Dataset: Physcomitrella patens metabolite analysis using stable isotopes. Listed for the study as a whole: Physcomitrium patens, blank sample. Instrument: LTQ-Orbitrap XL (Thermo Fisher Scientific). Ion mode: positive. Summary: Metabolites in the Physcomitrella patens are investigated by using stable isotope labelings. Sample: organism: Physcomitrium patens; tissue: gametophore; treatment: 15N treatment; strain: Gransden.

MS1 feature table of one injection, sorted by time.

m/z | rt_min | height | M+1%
515.249 | 24.80 | 2.8e5 | 18
429.176 | 24.80 | 2.6e5 | 14
1067.478 | 24.80 | 1.5e5 | 64
621.247 | 24.82 | 2.7e5 | 42
611.228 | 24.82 | 1.5e5 | 26
428.228 | 24.82 | 1.4e5 | -
367.188 | 24.85 | 2.9e5 | -
945.367 | 24.85 | 2.4e5 | 43
949.355 | 24.87 | 4.7e5 | 55
652.298 | 24.87 | 4.3e5 | 27
310.105 | 24.87 | 3.3e5 | 15
639.233 | 24.87 | 2.7e5 | 47
639.288 | 24.87 | 2.5e5 | 31
948.358 | 24.87 | 1.8e5 | -
655.289 | 24.87 | 1.5e5 | -
313.141 | 24.90 | 3.5e5 | 15
639.193 | 24.90 | 1.7e5 | 23
639.318 | 24.90 | 1.7e5 | 38
197.117 | 24.90 | 1.6e5 | -
1276.514 | 24.92 | 4.5e5 | -
1272.527 | 24.92 | 2.1e5 | -
269.226 | 24.92 | 2.0e5 | 21
159.815 | 24.92 | 1.9e5 | -
347.093 | 24.92 | 1.7e5 | 55
684.317 | 24.95 | 2.8e5 | 38
1269.536 | 24.95 | 2.5e5 | 74
753.304 | 24.95 | 2.3e5 | 40
693.179 | 24.95 | 1.7e5 | 32
639.280 | 24.97 | 3.9e5 | 37
711.299 | 24.97 | 3.4e5 | 44
489.197 | 24.97 | 2.5e5 | 29
223.133 | 24.97 | 1.6e5 | -
506.223 | 24.97 | 1.5e5 | 17
625.244 | 25.02 | 8.2e5 | 40
655.254 | 25.02 | 5.1e5 | -
449.174 | 25.02 | 1.6e5 | -
624.247 | 25.02 | 1.5e5 | -
595.233 | 25.02 | 1.4e5 | -
367.139 | 25.05 | 5.4e5 | 16
621.257 | 25.05 | 4.9e5 | 34
426.160 | 25.05 | 4.9e5 | 55
424.166 | 25.05 | 4.0e5 | 57
419.191 | 25.05 | 3.5e5 | 22
425.661 | 25.05 | 3.1e5 | -
851.313 | 25.05 | 3.0e5 | 51
847.324 | 25.05 | 2.1e5 | 64
1126.631 | 25.08 | 3.1e5 | -
422.670 | 25.08 | 2.1e5 | 44
1125.830 | 25.10 | 4.5e5 | -
454.228 | 25.10 | 2.4e5 | 33
439.066 | 25.10 | 1.6e5 | -
1126.030 | 25.16 | 5.4e5 | 24
438.233 | 25.16 | 2.1e5 | 29
633.338 | 25.16 | 1.6e5 | 34
403.196 | 25.16 | 1.5e5 | -
409.207 | 25.19 | 2.0e5 | 19
733.321 | 25.22 | 3.2e5 | 48
736.312 | 25.22 | 3.1e5 | -
337.141 | 25.25 | 2.6e5 | -
1125.431 | 25.25 | 2.4e5 | -
317.173 | 25.25 | 1.5e5 | -
355.152 | 25.29 | 1.0e6 | 17
419.241 | 25.29 | 6.5e5 | 21
1126.831 | 25.29 | 2.5e5 | -
453.248 | 25.29 | 1.5e5 | -
471.259 | 25.29 | 1.5e5 | -
258.243 | 25.36 | 9.0e5 | 16
357.167 | 25.36 | 8.2e5 | 19
667.330 | 25.36 | 3.7e5 | 35
515.213 | 25.36 | 2.5e5 | 26
595.233 | 25.36 | 1.8e5 | -
497.202 | 25.36 | 1.5e5 | -
191.143 | 25.39 | 1.0e6 | -
209.154 | 25.39 | 5.3e5 | 15
913.407 | 25.39 | 2.5e5 | 50
465.261 | 25.39 | 1.7e5 | -
323.162 | 25.43 | 7.1e5 | 18
475.233 | 25.43 | 4.7e5 | 8
559.239 | 25.43 | 2.2e5 | 26
457.196 | 25.43 | 1.8e5 | -
647.343 | 25.43 | 1.5e5 | -
930.433 | 25.46 | 8.5e5 | 43
249.060 | 25.46 | 5.8e5 | 9
429.225 | 25.46 | 5.3e5 | 26
502.265 | 25.46 | 5.1e5 | 23
533.236 | 25.46 | 2.8e5 | 22
552.153 | 25.46 | 2.3e5 | 25
421.186 | 25.46 | 1.5e5 | -
495.163 | 25.46 | 1.5e5 | 22
479.189 | 25.46 | 1.4e5 | -
173.132 | 25.49 | 2.5e5 | 11
604.333 | 25.49 | 2.3e5 | 24
657.270 | 25.49 | 1.7e5 | -
533.275 | 25.49 | 1.4e5 | 40
467.277 | 25.52 | 1.9e5 | -
637.243 | 25.56 | 4.2e5 | 35
633.256 | 25.56 | 3.0e5 | 36
500.234 | 25.56 | 1.7e5 | 15
285.221 | 25.56 | 1.5e5 | 17
483.207 | 25.56 | 1.4e5 | -
291.196 | 25.59 | 6.4e5 | 21
233.154 | 25.59 | 1.9e5 | -
521.238 | 25.59 | 1.8e5 | 28
611.228 | 25.59 | 1.5e5 | 34
834.433 | 25.69 | 1.1e6 | 32
454.265 | 25.69 | 9.7e5 | 19
817.406 | 25.69 | 3.9e5 | 38
463.126 | 25.69 | 3.2e5 | 17
317.123 | 25.69 | 2.7e5 | -
447.163 | 25.69 | 2.0e5 | -
231.050 | 25.69 | 1.9e5 | -
391.196 | 25.69 | 1.4e5 | -
457.171 | 25.72 | 5.1e5 | 24
492.208 | 25.72 | 4.0e5 | 17
654.257 | 25.72 | 3.4e5 | -
485.236 | 25.72 | 3.0e5 | 22
475.181 | 25.72 | 2.4e5 | 27
753.304 | 25.72 | 2.2e5 | 37
235.180 | 25.72 | 2.1e5 | -
1059.466 | 25.72 | 2.1e5 | 60
265.112 | 25.72 | 2.1e5 | -
1063.455 | 25.72 | 1.7e5 | 51
303.243 | 25.72 | 1.5e5 | -
409.196 | 25.72 | 1.5e5 | -
227.128 | 25.72 | 1.4e5 | -
621.256 | 25.75 | 1.4e5 | -
244.263 | 25.79 | 2.3e5 | -
657.269 | 25.79 | 1.8e5 | 38
737.372 | 25.83 | 5.6e5 | 33
625.343 | 25.83 | 2.2e5 | 29
401.230 | 25.83 | 2.0e5 | -
355.152 | 25.86 | 1.1e6 | 19
193.159 | 25.86 | 5.1e5 | 14
211.169 | 25.86 | 4.1e5 | 14
175.148 | 25.86 | 3.7e5 | 12
591.274 | 25.86 | 2.9e5 | -
917.438 | 25.86 | 2.0e5 | -
753.268 | 25.90 | 2.2e5 | 38
529.228 | 25.94 | 4.7e5 | 27
227.154 | 25.94 | 2.8e5 | 15
323.162 | 25.94 | 2.0e5 | -
513.197 | 25.94 | 1.6e5 | 24
739.388 | 25.94 | 1.6e5 | 32
483.272 | 25.97 | 1.6e5 | -
520.348 | 25.97 | 1.6e5 | -
419.241 | 26.01 | 2.3e5 | 17
261.146 | 26.01 | 2.0e5 | -
431.191 | 26.01 | 1.9e5 | 19
637.244 | 26.05 | 5.3e5 | 40
633.256 | 26.05 | 5.0e5 | 37
476.213 | 26.05 | 1.6e5 | 30
357.167 | 26.09 | 3.2e5 | 17
509.259 | 26.09 | 2.4e5 | 26
556.275 | 26.12 | 4.5e5 | 25
291.196 | 26.12 | 3.4e5 | 21
473.166 | 26.12 | 3.3e5 | 22
490.192 | 26.12 | 1.4e5 | 26
584.307 | 26.12 | 1.4e5 | 34
515.249 | 26.16 | 6.1e5 | 26
211.169 | 26.16 | 2.5e5 | -
609.248 | 26.16 | 1.8e5 | 33
532.275 | 26.16 | 1.4e5 | -
395.220 | 26.19 | 7.6e5 | 21
474.234 | 26.19 | 5.0e5 | 28
579.238 | 26.19 | 2.3e5 | 36
605.261 | 26.19 | 1.6e5 | 30
427.209 | 26.23 | 4.2e5 | 21
591.238 | 26.23 | 3.1e5 | 30
191.143 | 26.23 | 2.6e5 | 15
587.250 | 26.23 | 1.9e5 | 44
575.250 | 26.23 | 1.4e5 | 34
359.183 | 26.26 | 7.4e5 | 16
343.188 | 26.26 | 3.0e5 | 14
481.256 | 26.33 | 3.3e5 | 25
499.218 | 26.33 | 1.8e5 | 24
499.267 | 26.33 | 1.6e5 | 27
481.207 | 26.36 | 5.9e5 | 25
144.048 | 26.36 | 1.7e5 | -
319.188 | 26.39 | 7.9e5 | 15
839.300 | 26.39 | 3.9e5 | 45
107.070 | 26.39 | 1.6e5 | -
405.261 | 26.43 | 2.3e5 | 19
556.275 | 26.45 | 2.6e5 | 27
291.196 | 26.45 | 1.7e5 | 19
654.257 | 26.48 | 3.9e5 | -
653.238 | 26.48 | 2.6e5 | 41
232.170 | 26.48 | 2.1e5 | 10
461.202 | 26.57 | 4.1e5 | 22
649.251 | 26.57 | 3.7e5 | 31
443.191 | 26.57 | 3.4e5 | 22
478.228 | 26.60 | 2.8e5 | 26
379.152 | 26.63 | 2.5e5 | 21
521.309 | 26.66 | 1.9e5 | 24
626.262 | 26.68 | 8.7e5 | -
633.256 | 26.68 | 2.2e5 | 30
502.265 | 26.68 | 2.1e5 | 17
201.164 | 26.68 | 2.1e5 | 16
467.228 | 26.71 | 2.9e5 | 19
433.207 | 26.71 | 1.4e5 | 18
177.149 | 26.73 | 3.8e5 | 8
356.228 | 26.76 | 4.3e5 | 19
709.278 | 26.76 | 2.6e5 | 43
855.119 | 26.79 | 9.1e5 | 52
231.153 | 26.79 | 5.4e5 | 14
428.063 | 26.79 | 1.8e5 | 43
167.107 | 26.79 | 1.7e5 | -
637.266 | 26.79 | 1.5e5 | 21
737.372 | 26.82 | 4.3e5 | 39
251.164 | 26.82 | 1.9e5 | 21
325.249 | 26.85 | 2.3e5 | 9
638.262 | 26.88 | 6.5e5 | -
235.180 | 26.91 | 1.6e5 | -
593.260 | 26.91 | 1.5e5 | 32
571.087 | 26.94 | 6.3e5 | 34
216.159 | 26.94 | 3.0e5 | 11
609.249 | 26.97 | 5.9e5 | 35
539.249 | 27.01 | 5.9e5 | 29
186.149 | 27.01 | 2.7e5 | 13
605.261 | 27.01 | 2.7e5 | 34
333.167 | 27.01 | 1.5e5 | 15
637.244 | 27.04 | 5.9e5 | 38
497.223 | 27.04 | 2.0e5 | 22
514.250 | 27.04 | 1.6e5 | 25
653.238 | 27.04 | 1.5e5 | -
633.256 | 27.07 | 6.9e5 | 32
557.259 | 27.07 | 1.7e5 | 30
636.247 | 27.07 | 1.7e5 | -
265.180 | 27.07 | 1.6e5 | -
649.251 | 27.07 | 1.5e5 | 37
521.238 | 27.10 | 5.6e5 | 28
225.183 | 27.13 | 3.2e5 | 9
709.278 | 27.13 | 1.5e5 | 34
653.275 | 27.20 | 1.8e5 | 36
201.112 | 27.20 | 1.6e5 | 7
573.103 | 27.23 | 3.8e5 | 32
653.239 | 27.36 | 2.5e5 | 36
491.275 | 27.36 | 1.6e5 | 21
649.251 | 27.36 | 1.6e5 | 34
589.230 | 27.39 | 3.0e5 | 30
523.275 | 27.39 | 2.7e5 | 24
593.218 | 27.39 | 2.2e5 | 34
225.149 | 27.43 | 3.3e5 | 16
207.138 | 27.43 | 1.9e5 | 13
511.218 | 27.50 | 1.7e5 | 26
530.260 | 27.53 | 5.8e5 | 23
623.270 | 27.53 | 2.9e5 | 29
505.314 | 27.53 | 1.5e5 | 27
423.223 | 27.61 | 5.9e5 | 18
367.160 | 27.61 | 3.3e5 | 17
521.238 | 27.61 | 2.6e5 | 26
440.249 | 27.61 | 1.5e5 | 26
349.149 | 27.61 | 1.5e5 | 14
855.119 | 27.64 | 6.6e5 | 52
247.169 | 27.64 | 3.2e5 | 18
389.339 | 27.64 | 2.1e5 | 19
695.304 | 27.68 | 7.3e5 | 38
281.138 | 27.68 | 2.6e5 | 17
573.103 | 27.72 | 5.8e5 | 30
525.270 | 27.76 | 2.7e5 | 33
381.168 | 27.76 | 1.4e5 | 19
633.256 | 27.83 | 2.4e5 | 35
561.228 | 27.83 | 2.0e5 | 31
697.320 | 27.83 | 1.7e5 | 34
453.248 | 27.87 | 2.5e5 | 22
557.240 | 27.87 | 2.4e5 | 33
481.207 | 27.91 | 1.5e5 | -
533.285 | 27.95 | 2.5e5 | 27
105.055 | 27.95 | 1.8e5 | -
281.138 | 27.99 | 4.8e5 | 14
419.277 | 27.99 | 1.8e5 | 19
275.162 | 28.02 | 9.5e5 | 14
695.304 | 28.02 | 1.9e5 | 42
516.280 | 28.02 | 1.5e5 | -
603.077 | 28.06 | 1.6e5 | 32
593.254 | 28.10 | 3.2e5 | 35
589.266 | 28.13 | 5.1e5 | 32
383.183 | 28.13 | 3.8e5 | 20
539.249 | 28.13 | 1.5e5 | 27
573.103 | 28.17 | 1.6e5 | 31
477.176 | 28.21 | 9.0e5 | 50
953.345 | 28.21 | 5.1e5 | 45
476.677 | 28.21 | 1.6e5 | -
701.288 | 28.21 | 1.6e5 | 37
552.302 | 28.37 | 3.8e5 | 23
499.254 | 28.37 | 3.4e5 | 27
489.319 | 28.41 | 3.4e5 | 23
411.214 | 28.47 | 1.6e5 | 22
442.242 | 28.47 | 1.5e5 | -
353.144 | 28.51 | 9.9e5 | 14
497.114 | 28.51 | 9.4e5 | 21
617.193 | 28.51 | 7.3e5 | 21
293.087 | 28.51 | 6.6e5 | 13
501.231 | 28.51 | 6.3e5 | 21
479.103 | 28.51 | 6.2e5 | 19
655.245 | 28.51 | 6.0e5 | 27
195.102 | 28.51 | 5.0e5 | 13
664.259 | 28.51 | 4.5e5 | 71
653.275 | 28.51 | 4.4e5 | 34
311.097 | 28.51 | 3.8e5 | 12
1097.450 | 28.51 | 3.2e5 | 37
484.239 | 28.51 | 3.1e5 | -
461.093 | 28.51 | 2.2e5 | -
229.034 | 28.51 | 2.0e5 | -
599.182 | 28.51 | 2.0e5 | 24
500.234 | 28.51 | 1.7e5 | -
1300.552 | 28.51 | 1.5e5 | 131
267.071 | 28.51 | 1.5e5 | -
830.251 | 28.51 | 1.4e5 | -
656.273 | 28.51 | 1.4e5 | 49
601.198 | 28.51 | 1.4e5 | -
305.123 | 28.54 | 1.0e6 | 16
299.113 | 28.54 | 8.5e5 | 14
127.039 | 28.54 | 7.1e5 | 7
463.158 | 28.54 | 6.2e5 | 20
447.184 | 28.54 | 5.6e5 | 22
143.034 | 28.54 | 5.2e5 | 6
275.076 | 28.54 | 4.8e5 | 10
407.191 | 28.54 | 4.4e5 | 22
876.356 | 28.54 | 4.2e5 | 97
1088.454 | 28.54 | 3.3e5 | 138
793.334 | 28.54 | 3.3e5 | 35
485.234 | 28.54 | 3.1e5 | 23
219.050 | 28.54 | 3.0e5 | 8
759.329 | 28.54 | 2.9e5 | 31
290.087 | 28.54 | 2.8e5 | 12
583.187 | 28.54 | 2.8e5 | 22
319.102 | 28.54 | 2.6e5 | 14
281.102 | 28.54 | 2.6e5 | 19
691.266 | 28.54 | 2.5e5 | 29
145.050 | 28.54 | 2.4e5 | 6
515.125 | 28.54 | 2.2e5 | 20
495.255 | 28.54 | 2.2e5 | 21
105.018 | 28.54 | 2.0e5 | -
747.328 | 28.54 | 1.9e5 | -
213.039 | 28.54 | 1.9e5 | -
831.386 | 28.54 | 1.8e5 | 42
1290.619 | 28.54 | 1.7e5 | 75
153.091 | 28.54 | 1.7e5 | -
456.244 | 28.54 | 1.7e5 | 25
601.343 | 28.54 | 1.6e5 | 31
375.165 | 28.54 | 1.5e5 | -
161.044 | 28.54 | 1.5e5 | -
649.287 | 28.57 | 1.8e5 | 34
406.056 | 28.61 | 1.9e5 | 17
617.343 | 28.61 | 1.8e5 | 32
571.087 | 28.68 | 3.8e5 | 28
503.298 | 28.68 | 1.5e5 | 27
235.180 | 28.72 | 1.6e5 | -
379.152 | 28.72 | 1.5e5 | 20
695.304 | 28.76 | 2.7e5 | 35
491.298 | 28.76 | 1.8e5 | 24
619.358 | 28.79 | 3.2e5 | 34
587.082 | 28.83 | 4.4e5 | 36
849.396 | 28.87 | 6.8e5 | 37
601.343 | 28.87 | 2.0e5 | 27
737.309 | 28.91 | 3.3e5 | 42
484.239 | 28.91 | 1.6e5 | -
857.135 | 28.91 | 1.4e5 | 54
641.275 | 28.95 | 2.7e5 | 38
637.287 | 28.95 | 2.1e5 | 38
721.314 | 28.98 | 4.2e5 | 39
543.280 | 29.01 | 1.4e5 | 29
289.253 | 29.08 | 7.7e5 | 22
451.306 | 29.08 | 4.6e5 | 31
321.167 | 29.08 | 3.2e5 | 14
303.148 | 29.08 | 2.6e5 | 37
496.276 | 29.08 | 1.6e5 | 56
589.098 | 29.11 | 2.0e5 | 34
556.275 | 29.17 | 1.9e5 | 23
623.264 | 29.24 | 9.3e5 | 37
620.280 | 29.24 | 2.5e5 | -
622.267 | 29.24 | 1.8e5 | -
287.055 | 29.27 | 2.7e5 | 16
230.175 | 29.31 | 2.2e5 | 14
635.271 | 29.31 | 1.6e5 | 34
619.276 | 29.34 | 6.9e5 | -
609.249 | 29.45 | 2.6e5 | 33
605.261 | 29.45 | 2.4e5 | 31
341.291 | 29.45 | 2.4e5 | 16
621.249 | 29.45 | 1.7e5 | 35
325.249 | 29.63 | 5.3e5 | 18
290.196 | 29.63 | 2.2e5 | 14
370.306 | 29.63 | 1.8e5 | -
525.259 | 29.63 | 1.4e5 | 23
541.264 | 29.66 | 8.5e5 | 30
227.128 | 29.66 | 3.5e5 | 12
558.291 | 29.66 | 3.2e5 | 25
308.258 | 29.73 | 1.4e5 | -
457.207 | 29.80 | 4.4e5 | 22
189.091 | 29.80 | 3.0e5 | 12
474.234 | 29.80 | 1.7e5 | 25
207.102 | 29.84 | 1.1e6 | 14
320.058 | 29.84 | 2.6e5 | 13
225.112 | 29.84 | 1.5e5 | 15
321.167 | 29.87 | 3.4e5 | 15
719.298 | 29.91 | 4.7e5 | 39
737.309 | 29.91 | 2.1e5 | 37
360.153 | 29.91 | 1.8e5 | 46
572.343 | 30.01 | 5.2e5 | 27
200.165 | 30.01 | 4.0e5 | 12
